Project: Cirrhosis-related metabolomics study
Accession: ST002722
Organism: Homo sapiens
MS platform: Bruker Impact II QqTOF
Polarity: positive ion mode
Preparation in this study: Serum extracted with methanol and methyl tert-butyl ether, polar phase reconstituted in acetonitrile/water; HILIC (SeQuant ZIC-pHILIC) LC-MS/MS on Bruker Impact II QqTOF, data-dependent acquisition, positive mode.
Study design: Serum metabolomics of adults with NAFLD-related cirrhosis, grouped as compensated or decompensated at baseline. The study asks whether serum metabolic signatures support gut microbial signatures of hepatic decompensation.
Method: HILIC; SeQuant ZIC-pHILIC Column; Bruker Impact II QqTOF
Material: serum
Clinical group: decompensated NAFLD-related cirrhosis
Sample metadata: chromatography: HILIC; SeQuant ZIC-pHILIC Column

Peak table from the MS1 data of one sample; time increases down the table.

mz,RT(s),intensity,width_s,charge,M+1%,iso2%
594.429,113,6.4e3,15,-,-,-
317.269,113,5.4e3,15,-,-,-
645.461,113,5.2e3,18,2,70,-
612.521,113,4.8e3,12,-,-,-
463.343,113,4.6e3,12,-,-,-
456.336,113,4.5e3,12,-,-,-
614.537,113,4.2e3,12,-,-,-
572.415,113,4.2e3,12,-,-,-
281.248,113,4.0e3,15,-,-,-
279.232,113,3.2e3,15,-,-,-
646.455,116,2.1e4,17,2,59,-
602.430,116,2.0e4,15,2,59,-
624.444,116,1.8e4,15,2,66,-
675.477,116,1.8e4,15,2,72,-
668.470,116,1.8e4,15,2,66,-
653.464,116,1.8e4,15,2,66,-
573.409,116,1.8e4,15,2,55,-
595.422,116,1.7e4,15,2,58,-
631.450,116,1.7e4,18,2,69,-
704.498,116,1.7e4,17,2,68,-
748.526,116,1.7e4,17,2,61,-
697.490,116,1.6e4,17,2,79,-
660.473,116,1.6e4,15,2,57,-
719.502,116,1.5e4,20,2,79,-
609.438,116,1.5e4,18,2,68,-
520.349,116,1.5e4,17,1,35,-
617.435,116,1.5e4,17,2,73,-
548.380,116,1.5e4,18,1,36,-
661.464,116,1.4e4,17,2,57,-
639.449,116,1.4e4,15,2,65,-
551.396,116,1.4e4,18,2,60,-
588.416,116,1.4e4,17,2,53,-
792.554,116,1.4e4,20,2,58,-
726.511,116,1.3e4,17,2,83,-
338.342,116,1.2e4,17,1,26,-
544.389,116,1.2e4,17,2,43,-
690.985,116,1.1e4,17,2,70,-
522.375,116,1.1e4,15,2,56,-
733.518,116,1.1e4,15,2,74,-
682.985,116,1.0e4,18,2,111,-
777.543,116,1.0e4,20,2,69,-
755.532,116,9.5e3,17,2,80,-
500.364,116,8.9e3,15,2,52,-
616.446,116,8.7e3,15,2,58,-
689.491,116,8.7e3,18,2,75,-
711.505,116,8.6e3,15,2,82,-
537.382,116,7.5e3,15,2,56,-
515.367,116,7.1e3,17,2,51,-
768.535,116,6.8e3,20,1,78,-
566.903,116,6.7e3,15,-,-,-
718.504,116,6.1e3,20,-,-,-
784.553,116,5.9e3,15,2,73,-
740.525,116,5.7e3,12,2,81,-
828.579,116,5.7e3,17,2,83,-
113.060,116,5.5e3,29,-,-,-
304.176,116,5.2e3,15,-,-,-
493.355,116,5.2e3,15,2,56,-
952.665,116,5.2e3,17,-,-,-
471.340,116,4.9e3,17,-,-,-
361.222,116,4.9e3,21,-,-,-
763.038,116,4.9e3,17,-,-,-
674.477,116,4.5e3,24,-,-,-
267.172,116,4.4e3,15,-,-,-
791.556,116,4.4e3,17,2,56,-
460.291,116,4.4e3,20,-,-,-
908.643,116,4.1e3,20,-,-,-
287.149,116,3.2e3,12,-,-,-
813.570,116,2.9e3,26,2,95,-
581.240,119,2.0e4,20,1,40,-
632.444,119,1.3e4,17,2,52,-
712.497,119,1.3e4,17,2,74,-
741.518,119,1.3e4,17,2,73,-
770.538,119,1.2e4,17,2,73,-
763.531,119,1.2e4,20,2,73,-
778.541,119,1.2e4,20,2,48,-
654.459,119,1.1e4,17,-,-,-
756.525,119,9.8e3,20,2,72,-
836.583,119,9.6e3,20,1,55,-
807.558,119,9.4e3,17,2,68,-
283.108,119,9.3e3,14,-,-,-
822.570,119,9.1e3,20,2,50,-
603.424,119,9.0e3,17,2,51,-
785.546,119,9.0e3,17,2,70,-
806.567,119,8.9e3,21,2,52,-
735.012,119,8.4e3,17,2,73,-
559.395,119,8.2e3,20,2,50,-
625.438,119,8.0e3,20,1,36,36
894.624,119,8.0e3,17,-,-,-
814.562,119,7.6e3,14,2,89,-
799.557,119,7.5e3,17,2,93,-
821.572,119,7.4e3,20,2,75,-
880.609,119,7.1e3,23,1,47,36
705.991,119,7.1e3,17,2,113,-
492.317,119,7.0e3,20,-,-,-
530.379,119,6.8e3,20,2,34,-
858.593,119,6.6e3,17,2,61,-
596.418,119,6.5e3,20,2,46,-
843.585,119,6.4e3,17,2,86,-
610.930,119,6.4e3,17,-,-,-
299.139,119,6.4e3,17,-,-,-
